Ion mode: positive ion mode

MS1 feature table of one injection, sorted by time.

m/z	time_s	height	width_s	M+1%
396.338	848	4.4e1	4	-
570.447	848	1.4e2	34	-
452.399	848	7.5e1	6	-
421.346	848	3.7e1	7	-
410.346	849	7.0e1	11	-
512.399	849	4.6e1	6	-
438.384	850	9.7e1	8	-
790.580	850	6.4e1	18	-
149.951	850	1.1e2	189	-
141.981	850	7.2e1	8	-
659.493	851	4.7e1	5	-
450.400	851	4.4e1	23	-
526.422	851	1.3e2	45	-
482.393	851	9.2e1	4	-
153.950	851	4.7e1	41	-
115.965	851	4.1e1	10	-
462.400	851	3.7e1	3	-
747.561	851	3.7e1	7	-
356.377	852	4.9e1	11	-
436.380	852	3.9e1	8	-
540.440	852	4.3e1	8	-
468.374	852	4.1e1	6	-
584.461	852	3.7e1	25	-
243.880	853	5.3e1	28	-
527.425	853	5.1e1	7	-
487.363	853	5.1e1	10	-
476.406	853	4.2e1	17	-
438.376	854	8.2e1	6	-
496.419	854	5.6e1	12	-
443.327	854	4.7e1	4	-
483.406	854	4.3e1	5	-
462.394	854	4.2e1	4	-
421.343	854	3.9e1	4	-
352.316	855	9.8e1	7	-
662.215	855	4.5e1	7	-
475.394	855	4.1e1	16	-
616.459	855	3.9e1	6	-
422.368	855	3.7e1	4	-
440.349	855	5.5e1	6	-
572.440	855	4.7e1	8	-
659.513	855	4.1e1	3	-
377.317	856	4.7e1	17	-
678.251	856	4.4e1	7	-
452.400	856	1.0e2	31	-
104.504	856	3.8e1	105	-
661.217	857	9.6e1	17	-
151.949	857	5.4e1	42	-
476.416	857	4.6e1	10	-
439.394	857	4.3e1	3	-
528.402	857	5.8e1	4	-
408.355	857	5.5e1	14	-
498.395	858	5.6e1	9	-
438.382	858	9.9e1	14	-
454.382	858	8.7e1	5	-
464.410	858	4.8e1	16	-
615.483	859	5.5e1	10	-
335.273	859	4.8e1	15	-
703.524	859	4.2e1	9	-
182.956	860	8.2e1	4	-
540.441	860	4.9e1	4	-
658.495	861	1.1e2	6	-
223.983	862	5.2e1	6	-
615.473	862	4.6e1	5	-
487.363	862	4.0e1	4	-
421.350	863	4.0e1	6	-
513.407	863	3.8e1	14	-
396.331	863	3.7e1	8	-
571.453	863	5.9e1	15	-
658.500	864	9.2e1	14	-
655.258	864	8.4e1	5	-
182.960	864	7.7e1	4	-
655.266	864	1.2e2	13	-
584.465	865	4.1e1	12	-
380.326	865	3.9e1	3	-
466.420	865	6.6e1	6	-
476.415	865	4.4e1	11	-
490.425	865	3.7e1	14	-
540.440	866	5.4e1	5	-
335.268	867	4.6e1	3	-
790.568	867	3.8e1	5	-
421.341	867	5.2e1	9	-
366.314	867	4.9e1	13	-
478.424	868	4.6e1	18	-
243.880	868	5.5e1	8	-
656.272	868	4.8e1	15	-
440.356	869	7.3e1	8	-
476.406	869	5.2e1	7	-
443.333	869	4.2e1	5	43
480.448	869	4.3e1	4	-
182.961	870	8.8e1	3	-
410.345	870	7.1e1	23	-
482.395	870	1.0e2	9	-
529.435	870	6.0e1	5	-
616.465	870	3.9e1	6	-
512.412	871	6.1e1	6	-
498.392	871	6.3e1	10	-
223.986	871	5.8e1	26	-
149.021	871	4.2e1	33	-
438.386	872	8.9e1	3	-
186.976	872	9.3e1	28	-
572.436	872	5.5e1	14	-
419.340	872	4.8e1	7	-
467.421	872	4.7e1	7	-
477.402	872	4.2e1	5	-
542.422	873	5.0e1	11	53
481.434	873	3.8e1	4	-
600.467	873	5.3e1	3	-
443.324	873	4.9e1	11	-
284.906	873	4.7e1	12	-
479.420	873	4.2e1	6	-
492.435	874	4.4e1	3	-
655.272	874	9.4e1	4	-
465.392	874	6.1e1	28	-
512.403	874	4.8e1	5	-
424.364	875	5.5e1	8	-
427.379	875	5.0e1	4	-
496.417	875	6.0e1	9	-
284.911	875	5.0e1	4	-
257.262	876	1.1e2	18	-
143.958	876	8.5e1	67	-
182.957	876	8.3e1	7	-
476.411	876	6.3e1	14	-
453.406	876	5.0e1	7	-
454.365	876	6.2e1	3	-
788.605	876	3.8e1	5	-
478.430	877	6.8e1	11	-
367.187	877	4.8e1	12	-
423.337	877	4.4e1	4	-
475.394	877	6.2e1	7	-
489.403	877	5.1e1	7	-
628.495	877	4.7e1	6	-
408.355	877	4.5e1	6	-
401.283	877	4.4e1	7	-
530.456	877	4.4e1	6	-
411.349	877	3.8e1	4	-
466.420	878	6.8e1	6	-
492.443	878	5.5e1	10	-
615.482	878	5.0e1	7	-
408.360	878	4.8e1	5	-
703.527	878	4.0e1	12	-
578.548	878	4.0e1	6	-
491.436	878	3.8e1	5	-
556.437	878	5.1e1	19	-
487.377	878	4.9e1	5	-
477.405	878	4.9e1	4	-
780.236	878	4.5e1	4	63
419.332	878	4.5e1	6	-
463.392	878	4.0e1	11	-
436.376	878	3.9e1	7	-
388.136	878	3.8e1	4	-
367.620	878	3.7e1	7	-
696.336	879	3.8e1	4	-
639.294	879	1.3e2	7	-
702.519	879	6.6e1	5	-
659.278	879	4.6e1	9	-
529.429	880	8.1e1	5	-
243.882	880	6.6e1	9	-
640.281	880	3.9e1	2	-
482.397	880	8.0e1	5	-
584.470	880	5.0e1	3	-
519.455	880	3.7e1	10	-
451.381	881	4.2e1	4	-
672.516	881	3.7e1	4	-
410.344	881	7.2e1	16	-
636.285	881	6.6e1	7	-
464.407	881	6.5e1	12	-
424.356	881	6.2e1	8	-
724.366	881	5.8e1	11	-
366.313	881	5.4e1	32	-
656.319	881	3.9e1	6	-
498.400	882	6.6e1	6	-
427.376	882	4.7e1	4	-
284.903	882	4.4e1	8	-
628.483	882	3.9e1	4	-
454.397	882	9.4e1	6	-
478.428	882	7.9e1	3	-
466.430	882	7.9e1	5	-
501.397	882	3.9e1	10	-
465.391	883	6.0e1	6	-
721.364	883	7.7e1	10	-
490.425	883	6.3e1	14	-
601.467	883	3.7e1	5	-
462.389	883	3.7e1	5	-
477.405	884	5.3e1	5	-
408.357	884	4.4e1	5	-
451.388	884	4.2e1	5	-
513.401	884	3.9e1	4	-
478.420	884	7.5e1	4	-
440.351	885	9.3e1	9	-
143.957	885	8.6e1	7	-
492.435	885	6.3e1	2	-
542.429	885	6.1e1	11	-
540.433	885	4.8e1	9	-
584.468	885	5.0e1	6	-
401.277	885	4.6e1	5	-
445.319	885	4.6e1	9	-
526.419	886	9.4e1	2	-
466.418	886	7.5e1	5	-
496.429	886	6.9e1	7	-
380.324	886	3.8e1	5	-
